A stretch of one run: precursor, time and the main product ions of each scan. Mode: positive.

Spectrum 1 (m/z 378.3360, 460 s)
MZ = np.array([337.040, 335.184, 331.227, 272.962, 250.166, 232.076, 223.044, 214.250, 207.057, 194.079, 145.010, 134.103, 131.001, 107.022])
relInt = np.array([42, 41, 55, 40, 47, 46, 42, 95, 47, 42, 42, 53, 100, 45])

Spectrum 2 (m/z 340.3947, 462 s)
MZ = np.array([340.393, 326.825, 324.374, 291.888, 285.027, 263.163, 257.231, 237.086, 223.080, 211.107, 211.060, 145.101, 130.023, 98.976])
relInt = np.array([100, 10, 9, 8, 9, 8, 11, 11, 11, 8, 8, 9, 9, 8])

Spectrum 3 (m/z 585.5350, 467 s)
MZ = np.array([583.420, 582.417, 582.357, 437.820, 421.330, 367.203, 323.322, 304.260, 209.126, 197.086, 184.080, 161.095, 95.089, 83.033])
relInt = np.array([70, 35, 27, 32, 25, 25, 26, 100, 23, 26, 25, 24, 25, 23])

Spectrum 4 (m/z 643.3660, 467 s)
MZ = np.array([600.359, 599.350, 533.344, 514.362, 502.408, 402.759, 359.128, 358.209, 343.188, 222.100, 186.092, 159.036, 154.119, 109.111])
relInt = np.array([33, 55, 33, 54, 41, 40, 35, 33, 100, 73, 36, 39, 32, 48])

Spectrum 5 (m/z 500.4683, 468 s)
MZ = np.array([500.465, 438.436, 364.872, 339.231, 284.260, 283.290, 283.261, 263.157, 244.226, 201.201, 200.199, 141.043, 113.062, 58.062])
relInt = np.array([100, 31, 35, 28, 41, 39, 87, 30, 94, 28, 45, 33, 32, 29])

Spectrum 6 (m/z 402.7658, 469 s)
MZ = np.array([361.205, 343.197, 342.185, 341.177, 338.719, 283.291, 261.318, 260.778, 259.037, 202.063, 186.081, 184.076, 153.064, 148.122])
relInt = np.array([24, 32, 25, 100, 20, 21, 22, 20, 19, 18, 26, 22, 21, 20])

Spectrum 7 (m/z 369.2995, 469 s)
MZ = np.array([369.301, 324.325, 323.151, 306.112, 299.181, 299.058, 285.165, 281.182, 260.165, 227.133, 213.065, 185.785, 161.093, 124.114])
relInt = np.array([100, 35, 35, 40, 33, 40, 47, 32, 45, 36, 36, 40, 43, 33])

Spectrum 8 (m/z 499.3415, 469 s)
MZ = np.array([496.504, 454.311, 328.958, 301.204, 296.127, 283.298, 283.261, 200.194, 182.969, 164.037, 162.844, 154.932, 149.130, 135.119])
relInt = np.array([57, 48, 45, 42, 48, 45, 100, 39, 41, 54, 55, 42, 45, 72])

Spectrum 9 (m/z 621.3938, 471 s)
MZ = np.array([530.338, 529.329, 479.418, 467.289, 313.221, 304.854, 295.187, 279.275, 276.930, 273.150, 258.072, 257.173, 165.139, 147.122])
relInt = np.array([32, 70, 53, 47, 35, 34, 37, 43, 32, 37, 34, 100, 32, 34])

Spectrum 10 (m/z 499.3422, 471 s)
MZ = np.array([497.317, 359.751, 337.118, 308.179, 306.882, 296.864, 292.885, 244.226, 216.195, 204.160, 201.198, 200.201, 158.962, 121.099])
relInt = np.array([55, 70, 60, 69, 53, 56, 61, 54, 53, 57, 61, 100, 62, 52])

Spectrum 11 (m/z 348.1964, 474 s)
MZ = np.array([336.150, 335.152, 325.173, 317.137, 313.258, 302.894, 285.309, 280.092, 275.114, 259.174, 221.120, 220.177, 219.172, 164.875])
relInt = np.array([16, 60, 13, 13, 11, 14, 15, 12, 11, 11, 12, 17, 100, 12])

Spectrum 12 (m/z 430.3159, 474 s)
MZ = np.array([421.304, 409.784, 385.657, 373.144, 372.172, 349.108, 345.221, 341.318, 341.193, 299.273, 269.189, 261.163, 252.162, 213.157])
relInt = np.array([59, 100, 63, 54, 58, 57, 58, 64, 58, 76, 54, 55, 55, 56])

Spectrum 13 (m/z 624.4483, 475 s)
MZ = np.array([624.442, 594.939, 563.331, 544.366, 483.267, 414.997, 337.015, 313.178, 312.312, 304.336, 244.064, 199.152, 198.793, 169.795])
relInt = np.array([100, 11, 12, 11, 12, 12, 11, 12, 12, 15, 11, 12, 11, 11])

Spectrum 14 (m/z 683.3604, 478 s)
MZ = np.array([683.351, 681.403, 670.326, 669.328, 665.333, 614.272, 548.799, 386.163, 344.236, 321.196, 320.186, 313.245, 275.072, 184.078])
relInt = np.array([100, 55, 34, 40, 40, 33, 33, 38, 36, 45, 48, 33, 34, 86])

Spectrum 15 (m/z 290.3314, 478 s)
MZ = np.array([280.299, 269.137, 254.803, 252.163, 249.162, 244.213, 228.234, 227.759, 222.047, 166.058, 149.128, 129.928, 115.963, 81.083])
relInt = np.array([100, 48, 86, 67, 53, 97, 45, 73, 59, 55, 55, 67, 79, 56])

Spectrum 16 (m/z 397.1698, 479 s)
MZ = np.array([395.438, 381.171, 374.166, 365.142, 364.144, 363.143, 341.268, 217.202, 191.142, 191.101, 184.070, 175.787, 164.103, 147.116])
relInt = np.array([44, 34, 34, 34, 37, 63, 39, 35, 41, 32, 51, 35, 33, 100])

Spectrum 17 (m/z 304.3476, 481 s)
MZ = np.array([298.349, 297.813, 296.329, 256.263, 254.283, 251.171, 244.257, 237.006, 233.140, 212.163, 187.121, 181.077, 160.895, 133.101])
relInt = np.array([77, 75, 88, 60, 56, 95, 93, 56, 81, 100, 91, 58, 68, 75])

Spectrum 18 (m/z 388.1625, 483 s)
MZ = np.array([378.156, 365.139, 356.739, 313.823, 313.217, 302.303, 289.180, 283.043, 214.919, 173.134, 155.967, 147.118, 127.031, 98.125])
relInt = np.array([39, 29, 34, 40, 32, 38, 31, 34, 40, 30, 35, 100, 33, 35])

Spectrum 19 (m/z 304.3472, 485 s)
MZ = np.array([302.221, 298.353, 298.222, 295.194, 273.896, 249.061, 221.106, 195.087, 184.943, 160.079, 149.106, 125.984, 123.079, 95.095])
relInt = np.array([91, 89, 73, 85, 76, 78, 93, 78, 76, 100, 100, 95, 82, 91])

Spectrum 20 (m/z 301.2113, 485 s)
MZ = np.array([299.374, 298.341, 243.049, 241.242, 209.066, 201.040, 192.095, 185.043, 183.076, 183.028, 122.018, 121.014, 111.085, 109.100])
relInt = np.array([35, 100, 33, 42, 33, 41, 36, 34, 51, 38, 42, 44, 48, 36])

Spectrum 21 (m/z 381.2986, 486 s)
MZ = np.array([321.258, 313.207, 302.673, 296.189, 295.194, 239.118, 215.251, 212.963, 186.219, 184.092, 178.129, 154.910, 142.020, 122.101])
relInt = np.array([58, 95, 58, 54, 100, 65, 64, 58, 55, 57, 67, 55, 58, 60])

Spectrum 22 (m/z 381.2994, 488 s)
MZ = np.array([361.235, 334.097, 332.220, 331.216, 314.203, 313.207, 235.139, 214.250, 209.129, 192.959, 185.138, 121.101, 111.110, 86.968])
relInt = np.array([48, 42, 53, 100, 41, 100, 40, 38, 76, 50, 38, 43, 48, 39])

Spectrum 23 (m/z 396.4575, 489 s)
MZ = np.array([396.456, 355.324, 333.126, 331.215, 298.341, 273.037, 243.027, 198.137, 191.111, 184.075, 175.105, 144.176, 137.133, 116.014])
relInt = np.array([100, 8, 8, 14, 12, 7, 7, 7, 7, 9, 7, 8, 7, 7])

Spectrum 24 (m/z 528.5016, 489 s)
MZ = np.array([528.496, 524.235, 467.459, 449.128, 341.178, 317.863, 311.286, 284.266, 283.263, 273.254, 272.258, 244.227, 223.987, 157.051])
relInt = np.array([100, 23, 24, 15, 44, 17, 17, 25, 66, 15, 83, 15, 15, 17])

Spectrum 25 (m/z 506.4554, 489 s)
MZ = np.array([506.463, 504.325, 472.282, 351.357, 331.249, 301.202, 285.170, 267.147, 229.228, 228.232, 201.204, 200.199, 165.094, 137.818])
relInt = np.array([54, 35, 31, 33, 38, 31, 35, 31, 31, 100, 31, 80, 33, 31])

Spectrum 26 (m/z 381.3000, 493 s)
MZ = np.array([360.248, 341.234, 331.213, 323.242, 323.220, 313.205, 298.373, 295.191, 270.195, 211.147, 184.079, 157.099, 131.000, 121.033])
relInt = np.array([51, 61, 71, 51, 44, 100, 52, 66, 41, 50, 41, 70, 49, 40])

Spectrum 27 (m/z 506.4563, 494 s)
MZ = np.array([506.456, 504.509, 504.391, 395.085, 378.299, 303.241, 245.161, 229.236, 228.230, 223.047, 201.202, 200.199, 188.938, 172.036])
relInt = np.array([42, 13, 7, 8, 12, 7, 14, 25, 100, 10, 18, 36, 8, 7])

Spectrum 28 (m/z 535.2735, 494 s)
MZ = np.array([535.268, 533.252, 516.244, 515.240, 489.254, 476.670, 456.781, 433.220, 409.204, 364.219, 359.246, 342.238, 341.234, 219.179])
relInt = np.array([100, 36, 9, 45, 7, 9, 7, 7, 8, 9, 11, 7, 7, 7])

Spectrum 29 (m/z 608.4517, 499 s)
MZ = np.array([608.450, 605.530, 590.545, 590.408, 566.969, 461.277, 449.212, 430.806, 430.315, 409.771, 373.756, 327.223, 116.106, 99.912])
relInt = np.array([100, 7, 8, 7, 8, 7, 9, 7, 15, 7, 8, 16, 8, 8])

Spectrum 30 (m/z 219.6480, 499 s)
MZ = np.array([218.141, 218.108, 217.076, 151.019, 149.009, 131.001, 117.069, 115.007, 111.112, 100.979])
relInt = np.array([6, 20, 24, 17, 17, 100, 16, 27, 21, 18])

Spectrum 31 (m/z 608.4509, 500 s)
MZ = np.array([608.449, 563.229, 520.422, 431.318, 430.815, 430.315, 421.314, 386.240, 377.340, 332.075, 284.293, 276.268, 210.114, 157.049])
relInt = np.array([100, 7, 7, 6, 11, 7, 8, 5, 5, 5, 8, 6, 6, 5])

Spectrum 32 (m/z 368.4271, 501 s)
MZ = np.array([368.423, 364.436, 323.223, 296.035, 275.185, 231.106, 197.092, 185.897, 177.063, 161.130, 157.099, 152.948, 131.007, 97.105])
relInt = np.array([100, 11, 8, 9, 8, 8, 7, 8, 7, 7, 10, 7, 10, 8])

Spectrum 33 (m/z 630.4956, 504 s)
MZ = np.array([630.495, 521.770, 407.231, 359.253, 341.304, 329.321, 328.322, 295.221, 288.943, 226.952, 177.084, 158.956, 120.051, 94.074])
relInt = np.array([100, 17, 19, 16, 16, 53, 84, 17, 16, 36, 19, 17, 17, 18])

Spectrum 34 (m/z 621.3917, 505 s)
MZ = np.array([621.392, 619.528, 619.367, 618.524, 613.952, 575.330, 566.376, 559.393, 530.324, 518.300, 511.247, 463.283, 303.161, 107.084])
relInt = np.array([100, 21, 74, 21, 23, 22, 42, 21, 21, 20, 21, 23, 23, 23])

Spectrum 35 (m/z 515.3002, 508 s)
MZ = np.array([515.302, 381.299, 379.286, 329.235, 291.053, 230.061, 229.047, 214.082, 195.968, 184.075, 174.942, 155.068, 146.021, 137.063])
relInt = np.array([34, 25, 29, 37, 35, 30, 100, 31, 29, 26, 27, 32, 31, 31])

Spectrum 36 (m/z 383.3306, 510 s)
MZ = np.array([321.206, 229.156, 224.165, 213.165, 212.160, 211.148, 199.149, 184.065, 183.119, 181.109, 173.130, 159.116, 157.096, 142.073])
relInt = np.array([49, 74, 49, 86, 59, 100, 63, 60, 46, 46, 58, 63, 50, 57])

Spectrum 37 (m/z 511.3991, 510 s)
MZ = np.array([511.393, 509.557, 509.364, 509.311, 333.344, 255.143, 229.048, 227.948, 226.216, 207.118, 137.133, 129.066, 121.105, 117.066])
relInt = np.array([100, 11, 11, 12, 12, 11, 20, 12, 15, 13, 13, 12, 15, 10])

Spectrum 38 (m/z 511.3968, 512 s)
MZ = np.array([511.394, 509.593, 509.539, 508.539, 495.557, 484.366, 451.331, 419.874, 389.263, 352.372, 294.101, 284.289, 252.147, 105.070])
relInt = np.array([100, 11, 16, 10, 10, 14, 12, 11, 11, 13, 10, 13, 16, 10])

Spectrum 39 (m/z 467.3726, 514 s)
MZ = np.array([467.370, 465.521, 464.511, 463.069, 414.293, 400.313, 319.183, 299.918, 283.266, 255.986, 230.246, 212.238, 202.211, 111.127])
relInt = np.array([100, 8, 10, 8, 10, 10, 8, 8, 13, 9, 12, 54, 9, 8])

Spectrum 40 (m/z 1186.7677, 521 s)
MZ = np.array([1172.516, 836.692, 679.493, 608.409, 607.410, 604.380, 603.380, 560.403, 538.734, 535.487, 534.483, 186.078, 135.047, 104.110])
relInt = np.array([13, 14, 13, 24, 100, 25, 77, 13, 13, 18, 69, 14, 13, 13])

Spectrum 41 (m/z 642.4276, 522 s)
MZ = np.array([642.433, 639.491, 625.216, 604.386, 603.383, 584.603, 435.283, 339.173, 309.217, 288.939, 276.149, 275.132, 250.180, 167.195])
relInt = np.array([33, 53, 54, 62, 100, 33, 38, 35, 34, 34, 37, 34, 32, 35])

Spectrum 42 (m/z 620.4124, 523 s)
MZ = np.array([583.690, 580.652, 551.369, 534.495, 469.817, 341.348, 314.242, 278.172, 276.027, 264.194, 248.155, 226.947, 179.110, 117.086])
relInt = np.array([69, 63, 66, 69, 88, 77, 74, 66, 65, 88, 80, 100, 62, 69])

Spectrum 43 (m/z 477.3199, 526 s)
MZ = np.array([477.318, 475.483, 433.253, 366.189, 365.187, 253.070, 253.003, 225.054, 169.091, 155.054, 154.097, 154.060, 153.056, 145.099])
relInt = np.array([100, 23, 20, 18, 68, 18, 24, 17, 24, 16, 16, 23, 45, 19])

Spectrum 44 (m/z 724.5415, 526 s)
MZ = np.array([667.461, 545.468, 544.473, 273.221, 272.253, 259.204, 257.213, 255.206, 241.217, 184.073, 177.159, 163.145, 132.089, 121.102])
relInt = np.array([13, 13, 9, 32, 16, 11, 9, 15, 10, 100, 11, 11, 9, 9])

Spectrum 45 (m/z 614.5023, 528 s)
MZ = np.array([614.498, 480.321, 477.353, 338.334, 329.245, 313.329, 312.369, 312.324, 284.286, 274.278, 255.929, 190.170, 115.085, 105.070])
relInt = np.array([100, 6, 7, 7, 23, 25, 10, 66, 6, 6, 7, 8, 7, 6])

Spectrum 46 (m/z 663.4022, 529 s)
MZ = np.array([663.400, 661.578, 661.469, 661.389, 605.389, 604.391, 557.322, 450.309, 447.309, 392.277, 387.774, 304.079, 232.145, 184.071])
relInt = np.array([100, 12, 14, 32, 14, 13, 13, 11, 11, 13, 11, 11, 16, 12])

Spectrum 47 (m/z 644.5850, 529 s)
MZ = np.array([644.578, 642.611, 586.400, 584.392, 373.202, 344.315, 300.290, 288.922, 283.115, 280.153, 251.175, 226.132, 140.956, 133.076])
relInt = np.array([100, 18, 49, 24, 17, 18, 31, 17, 17, 20, 20, 18, 17, 17])

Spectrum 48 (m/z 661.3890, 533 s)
MZ = np.array([661.383, 659.524, 659.462, 658.523, 577.694, 569.356, 487.307, 464.221, 368.281, 356.343, 339.217, 283.281, 255.273, 246.138])
relInt = np.array([44, 62, 39, 100, 24, 22, 25, 22, 30, 26, 25, 23, 29, 19])

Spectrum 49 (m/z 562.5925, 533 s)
MZ = np.array([562.588, 560.573, 560.393, 559.546, 559.377, 501.365, 451.240, 311.698, 251.153, 236.131, 226.953, 213.167, 198.081, 197.082])
relInt = np.array([100, 18, 50, 11, 11, 14, 17, 11, 11, 17, 12, 11, 13, 19])

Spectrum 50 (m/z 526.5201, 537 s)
MZ = np.array([526.518, 523.559, 393.296, 298.282, 297.277, 284.296, 283.263, 271.285, 270.276, 256.263, 242.245, 235.176, 187.860, 106.086])
relInt = np.array([100, 28, 24, 31, 90, 32, 91, 25, 37, 83, 34, 29, 24, 25])

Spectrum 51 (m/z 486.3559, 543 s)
MZ = np.array([486.356, 484.466, 424.829, 416.970, 405.319, 384.066, 375.232, 374.228, 360.328, 311.301, 303.123, 262.106, 188.004, 176.001])
relInt = np.array([100, 14, 17, 19, 17, 14, 22, 72, 18, 14, 14, 16, 14, 15])

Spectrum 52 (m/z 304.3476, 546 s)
MZ = np.array([300.356, 299.355, 298.345, 297.330, 296.710, 296.328, 295.098, 287.191, 275.812, 226.252, 211.122, 170.016, 149.162, 93.073])
relInt = np.array([21, 51, 100, 26, 28, 22, 18, 21, 27, 19, 30, 18, 32, 20])

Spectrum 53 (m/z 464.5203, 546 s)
MZ = np.array([464.518, 461.320, 412.304, 399.212, 394.294, 361.280, 299.345, 298.342, 296.329, 220.167, 194.117, 176.103, 124.886, 101.852])
relInt = np.array([100, 5, 6, 4, 5, 4, 5, 20, 4, 5, 6, 4, 5, 4])

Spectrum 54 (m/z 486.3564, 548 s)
MZ = np.array([486.353, 375.231, 374.228, 370.001, 361.322, 347.213, 313.263, 290.856, 283.130, 266.134, 262.104, 231.137, 176.936, 169.112])
relInt = np.array([100, 14, 46, 5, 5, 6, 5, 5, 5, 6, 24, 5, 6, 7])

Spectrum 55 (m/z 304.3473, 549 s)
MZ = np.array([299.354, 298.343, 254.280, 251.793, 241.149, 240.263, 227.028, 213.161, 212.244, 204.260, 203.978, 198.239, 157.066, 115.948])
relInt = np.array([46, 100, 35, 42, 30, 48, 41, 57, 46, 33, 35, 43, 46, 45])

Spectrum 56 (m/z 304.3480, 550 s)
MZ = np.array([302.303, 299.292, 298.343, 298.126, 298.051, 296.330, 284.286, 255.293, 254.280, 240.295, 240.272, 212.244, 207.095, 167.108])
relInt = np.array([60, 41, 100, 80, 63, 60, 60, 53, 50, 51, 60, 39, 69, 46])

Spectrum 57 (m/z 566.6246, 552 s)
MZ = np.array([566.621, 564.604, 564.520, 563.593, 563.518, 556.307, 285.298, 285.212, 284.291, 258.269, 257.263, 256.259, 226.950, 78.065])
relInt = np.array([100, 22, 8, 13, 11, 6, 7, 7, 7, 8, 15, 7, 25, 6])

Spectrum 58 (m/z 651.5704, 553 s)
MZ = np.array([651.568, 649.555, 594.683, 548.605, 388.324, 370.326, 370.313, 369.308, 352.294, 351.299, 333.288, 237.242, 115.086, 113.070])
relInt = np.array([57, 20, 28, 26, 22, 26, 27, 85, 25, 44, 30, 18, 100, 18])

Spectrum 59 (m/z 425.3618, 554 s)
MZ = np.array([425.359, 421.229, 404.095, 379.833, 300.880, 273.261, 273.025, 246.969, 190.994, 179.003, 173.205, 162.953, 135.077, 133.060])
relInt = np.array([100, 10, 11, 13, 9, 13, 14, 10, 10, 9, 14, 14, 13, 14])

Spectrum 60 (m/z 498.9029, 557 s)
MZ = np.array([496.834, 470.300, 425.358, 390.442, 338.909, 312.134, 311.295, 258.279, 229.079, 227.964, 226.952, 215.184, 212.233, 158.963])
relInt = np.array([20, 29, 22, 28, 18, 18, 20, 24, 27, 27, 70, 28, 23, 100])

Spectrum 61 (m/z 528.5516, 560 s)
MZ = np.array([528.548, 525.306, 512.354, 508.503, 472.449, 471.197, 461.324, 448.845, 304.944, 283.257, 274.252, 249.149, 185.041, 105.069])
relInt = np.array([100, 5, 5, 5, 5, 5, 5, 5, 5, 9, 6, 5, 5, 5])

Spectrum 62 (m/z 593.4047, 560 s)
MZ = np.array([593.404, 591.386, 533.400, 517.440, 479.268, 364.652, 337.336, 336.320, 320.859, 259.127, 213.077, 193.119, 156.103, 104.106])
relInt = np.array([100, 95, 23, 22, 28, 20, 19, 18, 18, 18, 18, 19, 27, 36])

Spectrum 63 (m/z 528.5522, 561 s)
MZ = np.array([528.546, 525.862, 524.600, 485.947, 484.239, 483.368, 482.402, 361.231, 299.353, 299.278, 298.373, 159.119, 140.142, 135.114])
relInt = np.array([100, 5, 6, 6, 6, 5, 5, 6, 6, 5, 5, 5, 4, 6])

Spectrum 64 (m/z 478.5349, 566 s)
MZ = np.array([478.533, 456.437, 441.460, 441.381, 368.155, 353.164, 333.842, 298.344, 257.302, 256.303, 219.169, 214.259, 201.131, 199.133])
relInt = np.array([100, 7, 8, 7, 7, 13, 7, 23, 7, 7, 13, 9, 7, 8])

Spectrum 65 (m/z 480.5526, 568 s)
MZ = np.array([480.550, 478.532, 478.188, 450.335, 441.294, 386.420, 299.348, 298.354, 276.943, 268.156, 257.095, 224.100, 214.252, 154.047])
relInt = np.array([100, 62, 4, 5, 4, 4, 5, 9, 4, 4, 4, 4, 10, 5])

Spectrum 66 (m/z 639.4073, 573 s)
MZ = np.array([277.193, 275.171, 263.181, 251.177, 235.134, 233.141, 225.127, 221.130, 213.133, 199.146, 195.098, 171.117, 157.102, 135.077])
relInt = np.array([70, 68, 91, 67, 89, 79, 83, 61, 70, 100, 68, 59, 67, 68])

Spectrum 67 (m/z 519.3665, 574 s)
MZ = np.array([519.364, 517.546, 516.606, 516.544, 494.508, 484.471, 414.884, 408.238, 407.239, 333.185, 271.302, 268.801, 237.175, 109.102])
relInt = np.array([100, 9, 10, 17, 8, 7, 8, 17, 46, 9, 7, 8, 6, 6])

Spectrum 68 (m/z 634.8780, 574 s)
MZ = np.array([632.627, 598.399, 394.239, 317.278, 289.159, 226.951, 198.140, 195.097, 171.117, 171.083, 161.095, 159.966, 147.087, 105.109])
relInt = np.array([15, 14, 17, 12, 13, 100, 14, 15, 19, 14, 25, 14, 13, 14])

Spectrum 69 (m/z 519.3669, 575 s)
MZ = np.array([519.364, 517.551, 516.546, 516.098, 482.127, 474.836, 463.302, 408.241, 407.237, 407.171, 322.882, 296.114, 295.116, 99.041])
relInt = np.array([100, 8, 10, 5, 5, 7, 7, 8, 45, 5, 5, 6, 5, 5])

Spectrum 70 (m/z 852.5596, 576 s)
MZ = np.array([852.553, 850.604, 849.659, 805.552, 788.581, 783.569, 782.568, 736.927, 430.922, 320.866, 243.940, 226.962, 184.073, 158.966])
relInt = np.array([15, 11, 7, 10, 8, 16, 11, 10, 9, 7, 8, 8, 100, 16])

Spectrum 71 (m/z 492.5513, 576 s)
MZ = np.array([492.548, 490.282, 357.145, 305.128, 298.339, 296.321, 270.318, 266.865, 242.282, 237.144, 232.945, 220.930, 142.049, 135.128])
relInt = np.array([100, 2, 3, 2, 4, 3, 5, 2, 6, 2, 2, 2, 2, 2])

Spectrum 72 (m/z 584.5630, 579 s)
MZ = np.array([584.560, 545.370, 520.417, 519.368, 517.422, 301.284, 286.315, 274.261, 257.120, 256.262, 226.949, 121.099, 103.962, 92.872])
relInt = np.array([100, 17, 16, 69, 15, 17, 17, 15, 15, 23, 21, 14, 17, 15])

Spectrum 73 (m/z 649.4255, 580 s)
MZ = np.array([649.421, 647.514, 647.446, 646.486, 423.199, 378.214, 317.845, 304.243, 211.090, 195.123, 183.117, 142.937, 121.101, 119.084])
relInt = np.array([23, 23, 100, 20, 15, 11, 12, 12, 12, 11, 13, 11, 22, 21])

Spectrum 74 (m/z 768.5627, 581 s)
MZ = np.array([766.568, 709.504, 707.499, 627.532, 528.312, 485.258, 430.908, 406.302, 405.298, 362.928, 226.950, 207.993, 184.072, 168.079])
relInt = np.array([20, 13, 26, 40, 15, 31, 23, 31, 99, 35, 45, 14, 100, 12])

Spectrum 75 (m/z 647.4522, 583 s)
MZ = np.array([647.448, 645.596, 645.546, 645.486, 644.610, 644.520, 580.485, 474.372, 346.294, 227.175, 226.949, 164.925, 136.921, 130.083])
relInt = np.array([100, 21, 15, 24, 16, 14, 14, 14, 12, 12, 27, 12, 15, 15])

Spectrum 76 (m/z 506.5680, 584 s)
MZ = np.array([506.564, 504.548, 504.426, 503.538, 453.023, 435.218, 371.160, 298.349, 270.318, 269.311, 249.181, 242.281, 223.087, 140.109])
relInt = np.array([100, 19, 4, 4, 5, 4, 7, 5, 8, 4, 4, 4, 4, 5])

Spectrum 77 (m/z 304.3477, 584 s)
MZ = np.array([304.348, 302.310, 302.210, 299.349, 298.350, 296.319, 271.227, 190.986, 182.799, 177.198, 147.109, 134.177])
relInt = np.array([100, 39, 62, 49, 45, 82, 61, 94, 49, 76, 46, 45])

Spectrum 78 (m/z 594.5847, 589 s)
MZ = np.array([594.582, 592.557, 592.483, 577.331, 339.341, 338.341, 320.863, 312.320, 284.265, 284.182, 283.260, 256.265, 230.738, 102.852])
relInt = np.array([100, 6, 6, 5, 15, 32, 4, 6, 11, 4, 38, 8, 5, 4])

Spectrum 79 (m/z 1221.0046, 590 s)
MZ = np.array([878.888, 794.078, 777.568, 570.577, 569.573, 568.567, 566.662, 566.603, 565.608, 564.604, 559.271, 540.814, 391.779, 326.984])
relInt = np.array([9, 7, 6, 27, 58, 100, 6, 7, 6, 8, 6, 6, 7, 6])

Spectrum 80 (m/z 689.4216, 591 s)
MZ = np.array([689.421, 687.400, 686.562, 630.401, 629.399, 627.420, 627.380, 377.310, 357.246, 275.178, 226.948, 219.153, 176.150, 123.114])
relInt = np.array([100, 87, 28, 24, 46, 19, 18, 19, 34, 19, 22, 21, 20, 18])

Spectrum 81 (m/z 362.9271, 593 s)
MZ = np.array([361.258, 361.219, 360.351, 343.169, 305.250, 296.179, 269.321, 226.946, 179.107, 176.976, 159.965, 158.965, 103.869, 75.957])
relInt = np.array([40, 63, 34, 49, 48, 36, 36, 40, 42, 35, 46, 100, 43, 51])

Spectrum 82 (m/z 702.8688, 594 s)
MZ = np.array([700.638, 700.419, 430.924, 364.267, 362.921, 342.187, 294.936, 251.115, 243.940, 226.952, 185.089, 184.072, 158.962, 97.064])
relInt = np.array([30, 17, 13, 16, 46, 12, 19, 13, 13, 100, 14, 64, 19, 14])

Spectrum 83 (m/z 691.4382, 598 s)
MZ = np.array([691.443, 689.563, 689.419, 688.483, 633.415, 632.415, 631.409, 631.291, 385.317, 375.264, 228.955, 226.955, 184.078, 135.118])
relInt = np.array([59, 20, 17, 21, 17, 57, 100, 16, 16, 19, 18, 24, 26, 18])

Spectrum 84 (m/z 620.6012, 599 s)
MZ = np.array([620.596, 617.569, 617.437, 341.165, 338.330, 337.325, 336.324, 331.365, 319.361, 312.298, 311.292, 309.274, 273.222, 145.961])
relInt = np.array([100, 10, 13, 8, 8, 11, 43, 9, 8, 13, 33, 11, 8, 7])

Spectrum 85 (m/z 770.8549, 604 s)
MZ = np.array([768.731, 768.586, 563.547, 524.332, 430.916, 406.361, 405.302, 362.926, 294.943, 226.950, 208.000, 184.071, 146.984, 99.093])
relInt = np.array([19, 39, 31, 22, 73, 21, 24, 57, 21, 100, 34, 91, 29, 18])

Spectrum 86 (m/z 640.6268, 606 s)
MZ = np.array([640.623, 638.602, 615.072, 578.591, 570.386, 569.384, 357.355, 356.352, 356.285, 338.333, 328.320, 312.301, 311.295, 186.127])
relInt = np.array([100, 6, 4, 5, 7, 5, 9, 15, 4, 4, 7, 6, 12, 5])

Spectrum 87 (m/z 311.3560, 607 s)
MZ = np.array([311.353, 309.151, 309.116, 299.343, 298.351, 284.813, 254.286, 240.260, 226.255, 212.235, 203.181, 177.079, 176.038, 158.964])
relInt = np.array([100, 21, 15, 11, 24, 21, 13, 16, 25, 16, 13, 14, 19, 15])

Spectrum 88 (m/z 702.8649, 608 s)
MZ = np.array([622.493, 587.845, 563.542, 433.386, 405.231, 363.941, 362.927, 339.286, 327.278, 294.939, 226.951, 184.072, 158.965, 115.087])
relInt = np.array([8, 8, 11, 8, 7, 7, 26, 11, 7, 16, 100, 15, 17, 8])

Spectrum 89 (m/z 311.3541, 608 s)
MZ = np.array([311.353, 309.329, 299.350, 298.728, 298.349, 296.327, 283.288, 268.303, 255.290, 226.267, 198.152, 191.110, 185.222, 185.190])
relInt = np.array([100, 8, 11, 7, 16, 12, 11, 8, 15, 9, 9, 11, 13, 6])

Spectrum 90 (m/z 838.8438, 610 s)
MZ = np.array([784.568, 709.509, 499.909, 498.901, 431.911, 430.918, 430.712, 362.925, 310.913, 294.942, 226.951, 184.103, 184.071, 92.983])
relInt = np.array([19, 17, 19, 21, 22, 70, 21, 100, 20, 26, 65, 18, 49, 18])

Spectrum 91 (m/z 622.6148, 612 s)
MZ = np.array([622.613, 619.586, 619.499, 619.381, 560.585, 557.195, 527.447, 501.273, 338.348, 311.305, 297.289, 237.114, 226.949, 181.042])
relInt = np.array([100, 11, 11, 10, 10, 11, 14, 11, 27, 22, 12, 10, 14, 12])

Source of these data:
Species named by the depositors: Bryozoan and Tunicates
Mass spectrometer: maXis
Preparation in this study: Invertebrate extracts analysed by UPLC-MS/MS on a maXis instrument.
Study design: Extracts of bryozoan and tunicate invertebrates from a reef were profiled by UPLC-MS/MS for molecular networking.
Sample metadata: material: invertebrate extract (bryozoan or tunicate); method: UPLC-MS/MS, maXis
Dataset: Moorea Reef Invertebrate Interactions UPLC MS/MS
